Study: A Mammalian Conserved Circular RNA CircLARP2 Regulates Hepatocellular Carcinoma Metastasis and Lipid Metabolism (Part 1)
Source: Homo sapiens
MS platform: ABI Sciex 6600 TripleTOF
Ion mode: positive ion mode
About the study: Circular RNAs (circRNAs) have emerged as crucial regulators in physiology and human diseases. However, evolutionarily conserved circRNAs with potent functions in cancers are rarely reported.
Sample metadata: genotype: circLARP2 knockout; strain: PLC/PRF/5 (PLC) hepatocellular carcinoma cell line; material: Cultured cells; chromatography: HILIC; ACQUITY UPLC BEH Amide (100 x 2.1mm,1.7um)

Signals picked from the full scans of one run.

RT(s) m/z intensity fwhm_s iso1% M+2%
824 602.6218 4.4e6 5 42 -
824 790.6664 3.7e6 6 46 -
824 812.6965 3.6e6 5 - -
824 1132.0413 3.5e6 5 - -
824 262.2524 3.2e6 5 - -
824 269.2105 2.1e6 54 - -
825 579.5337 3.1e7 5 43 -
825 818.6613 2.7e7 7 60 -
825 617.6055 1.9e7 5 - -
825 645.5409 1.3e7 6 47 -
825 634.6114 1.2e7 6 42 -
825 920.7074 9.4e6 10 54 -
825 581.5484 5.6e6 3 32 -
825 760.6168 4.1e6 19 - -
825 1200.0656 3.6e6 3 75 -
825 555.5336 3.3e6 5 52 -
825 1150.8173 2.4e6 3 - -
826 313.2729 1.8e7 6 20 -
826 341.3043 9.0e6 5 29 -
826 614.5716 4.0e6 7 54 -
826 635.4988 3.9e6 5 - -
826 1217.0656 3.5e6 4 - -
827 784.6203 2.1e7 8 54 12
827 814.6696 7.4e6 10 - -
827 867.6615 4.0e6 11 - -
827 251.2000 2.3e6 39 - -
828 1685.3818 6.7e6 7 99 52
828 1434.2135 3.9e6 4 - -
828 1243.5203 3.2e6 10 - -
828 643.6009 2.0e6 6 - -
830 797.6887 2.2e7 8 - -
830 855.6562 6.5e6 12 - -
830 1641.3794 6.4e6 5 - -
830 640.5854 5.5e6 15 56 -
830 1643.3808 5.3e6 6 - -
830 1656.3991 4.5e6 7 80 -
830 1138.8156 3.1e6 8 - -
830 226.1195 2.2e6 10 - -
831 1659.3693 6.6e6 7 109 -
831 217.9404 2.8e6 6 - -
